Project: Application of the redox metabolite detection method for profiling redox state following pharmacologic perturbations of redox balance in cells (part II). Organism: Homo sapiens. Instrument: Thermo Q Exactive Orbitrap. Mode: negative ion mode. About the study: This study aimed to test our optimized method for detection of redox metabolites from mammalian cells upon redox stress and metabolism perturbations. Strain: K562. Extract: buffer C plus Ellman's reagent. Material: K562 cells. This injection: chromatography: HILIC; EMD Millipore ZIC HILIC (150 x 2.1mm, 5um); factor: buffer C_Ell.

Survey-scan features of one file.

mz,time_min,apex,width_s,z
399.011,10.55,5.9e4,7,-
307.008,10.57,5.4e5,11,-
199.171,10.57,2.7e5,554,-
133.014,10.57,2.3e5,7,-
239.035,10.57,2.3e5,11,-
453.994,10.57,1.5e5,8,-
409.960,10.57,1.5e5,7,-
405.983,10.57,1.4e5,11,-
446.948,10.57,1.3e5,7,-
228.028,10.57,1.3e5,17,-
459.032,10.57,1.2e5,9,-
424.966,10.57,1.0e5,7,-
489.042,10.57,9.8e4,7,-
544.926,10.57,9.7e4,6,-
427.965,10.57,9.3e4,5,-
260.089,10.57,9.0e4,27,-
520.965,10.57,6.8e4,4,-
201.052,10.57,6.7e4,11,-
245.007,10.57,6.4e4,9,-
302.052,10.57,6.3e4,17,-
246.975,10.59,4.1e5,12,-
247.967,10.59,2.7e5,13,-
308.006,10.59,1.6e5,9,-
448.912,10.59,7.2e4,8,-
105.019,10.61,8.9e5,20,-
103.004,10.61,1.9e5,13,-
573.968,10.61,1.1e5,13,-
136.950,10.61,1.1e5,15,-
473.081,10.61,1.1e5,14,1
632.785,10.61,9.6e4,13,-
239.060,10.61,9.4e4,4,-
154.981,10.61,9.1e4,11,-
137.987,10.61,8.7e4,11,-
322.045,10.61,8.4e4,14,-
578.961,10.61,8.2e4,18,1
396.962,10.61,7.2e4,8,-
110.991,10.61,6.0e4,41,-
343.949,10.63,6.0e5,11,1
316.869,10.63,6.0e4,7,-
198.918,10.64,3.2e5,24,-
96.973,10.64,3.0e5,15,-
174.947,10.64,2.9e5,26,-
475.990,10.64,2.7e5,14,1
247.976,10.64,1.2e5,7,-
261.028,10.64,1.1e5,11,-
241.012,10.64,9.7e4,11,-
136.962,10.64,9.2e4,9,-
378.014,10.64,8.9e4,21,-
185.987,10.64,7.3e4,15,-
96.995,10.64,6.4e4,15,-
510.861,10.66,2.9e5,16,-
478.923,10.66,1.1e5,14,-
390.901,10.68,7.6e5,16,-
319.037,10.68,4.5e5,12,-
610.803,10.68,4.1e5,11,1
98.974,10.68,3.8e5,19,-
178.940,10.68,3.4e5,22,-
118.952,10.68,3.2e5,15,-
280.036,10.68,2.2e5,19,-
534.805,10.68,2.2e5,17,-
246.073,10.68,1.7e5,18,-
436.829,10.68,1.6e5,14,-
176.944,10.68,1.4e5,9,-
624.804,10.68,1.3e5,16,-
152.927,10.68,1.2e5,13,-
586.856,10.68,1.2e5,10,-
308.058,10.68,1.1e5,22,-
574.938,10.68,1.1e5,18,-
232.893,10.68,9.1e4,5,-
576.900,10.68,7.1e4,13,-
550.995,10.68,6.3e4,9,-
698.910,10.68,6.3e4,13,-
278.975,10.68,6.2e4,6,-
552.957,10.68,6.1e4,11,-
380.946,10.68,6.0e4,6,-
194.956,10.72,2.4e5,9,-
488.878,10.72,2.4e5,14,-
526.824,10.72,1.9e5,16,-
296.895,10.72,1.2e5,18,-
728.798,10.72,1.1e5,13,-
350.026,10.72,8.7e4,11,-
608.838,10.72,8.5e4,14,-
187.098,10.72,8.1e4,22,-
374.997,10.72,6.8e4,6,-
482.988,10.72,6.7e4,16,-
276.980,10.74,6.3e4,12,-
133.009,10.75,9.1e5,9,-
319.012,10.75,4.2e5,11,1
532.843,10.75,3.6e5,19,-
412.871,10.75,3.1e5,18,-
230.991,10.75,3.0e5,13,-
133.008,10.75,2.6e5,11,-
238.977,10.75,1.9e5,6,-
151.040,10.75,1.3e5,52,-
250.972,10.75,1.2e5,9,-
316.910,10.75,8.2e4,14,-
371.067,10.75,7.8e4,9,-
428.847,10.75,7.6e4,18,-
232.903,10.75,7.4e4,9,-
397.891,10.75,7.2e4,11,-
694.899,10.75,6.1e4,9,-
252.973,10.77,1.6e5,10,-
378.982,10.77,7.8e4,20,-
332.031,10.77,6.5e4,11,-
274.025,10.79,1.0e6,9,-
349.023,10.79,5.3e5,13,-
179.047,10.79,4.5e5,9,-
434.865,10.79,3.7e5,19,-
72.993,10.79,3.1e5,13,-
351.038,10.79,2.9e5,12,1
630.822,10.79,2.3e5,17,-
423.162,10.79,2.3e5,14,-
174.017,10.79,2.0e5,35,-
398.887,10.79,1.9e5,16,-
387.118,10.79,1.9e5,11,1
294.928,10.79,1.8e5,17,-
304.992,10.79,1.6e5,13,-
403.557,10.79,1.5e5,9,2
347.003,10.79,1.5e5,10,-
318.015,10.79,1.5e5,6,-
454.977,10.79,1.3e5,21,-
429.021,10.79,1.2e5,13,-
502.952,10.79,1.1e5,14,-
121.041,10.79,1.1e5,11,-
382.551,10.79,1.1e5,6,-
96.975,10.79,1.0e5,11,-
312.978,10.79,9.6e4,16,-
296.983,10.79,9.5e4,11,-
297.153,10.79,9.3e4,14,-
330.880,10.79,9.2e4,16,-
330.871,10.79,9.1e4,15,-
238.012,10.79,8.9e4,11,-
437.178,10.79,8.9e4,19,1
150.980,10.79,8.7e4,11,-
427.054,10.79,8.4e4,15,-
226.018,10.79,8.1e4,6,-
519.205,10.79,7.7e4,11,-
386.970,10.79,7.6e4,6,-
350.042,10.79,6.8e4,16,-
239.077,10.79,6.2e4,9,-
652.803,10.79,6.0e4,14,-
496.864,10.79,5.9e4,6,-
290.982,10.81,3.8e5,8,-
476.959,10.81,1.8e5,17,-
401.017,10.81,1.3e5,11,-
308.993,10.81,1.1e5,10,-
71.014,10.82,8.9e5,15,-
299.015,10.82,6.1e5,12,1
359.120,10.82,5.4e5,9,1
334.880,10.82,5.0e5,22,-
125.025,10.82,4.9e5,15,-
273.002,10.82,4.8e5,11,1
141.020,10.82,4.2e5,15,-
201.038,10.82,3.7e5,15,-
285.997,10.82,3.4e5,12,-
361.019,10.82,3.3e5,12,1
333.028,10.82,3.3e5,11,1
377.014,10.82,3.2e5,18,-
311.169,10.82,3.2e5,17,1
101.061,10.82,2.8e5,182,-
338.989,10.82,2.5e5,14,-
379.029,10.82,2.1e5,10,-
96.973,10.82,2.1e5,9,-
226.013,10.82,2.1e5,6,-
348.026,10.82,2.0e5,10,-
339.201,10.82,1.8e5,9,-
364.945,10.82,1.7e5,12,-
132.997,10.82,1.4e5,9,-
345.024,10.82,1.4e5,11,-
254.698,10.82,1.3e5,12,-
285.019,10.82,1.2e5,10,-
323.063,10.82,1.2e5,14,-
119.017,10.82,1.1e5,9,-
398.956,10.82,1.1e5,6,-
215.033,10.82,9.8e4,11,-
118.999,10.82,8.9e4,13,-
471.046,10.82,8.6e4,6,-
396.084,10.82,8.4e4,9,-
451.050,10.82,8.2e4,9,-
422.231,10.82,8.2e4,12,-
494.976,10.82,8.1e4,21,-
646.786,10.82,7.6e4,9,-
476.049,10.82,7.4e4,9,-
348.988,10.82,7.3e4,9,-
412.958,10.82,7.0e4,9,-
335.989,10.82,7.0e4,4,-
302.534,10.82,6.1e4,4,-
263.039,10.82,6.0e4,9,-
234.158,10.82,6.0e4,9,-
434.852,10.82,5.9e4,6,-
445.054,10.84,6.0e5,11,1
321.064,10.84,2.5e5,10,-
519.052,10.84,8.4e4,11,-
179.048,10.86,4.4e5,11,-
159.030,10.86,2.4e5,13,-
492.943,10.86,2.2e5,18,-
193.036,10.86,2.1e5,15,-
177.041,10.86,1.8e5,11,-
336.888,10.86,1.7e5,10,-
365.054,10.86,1.6e5,9,-
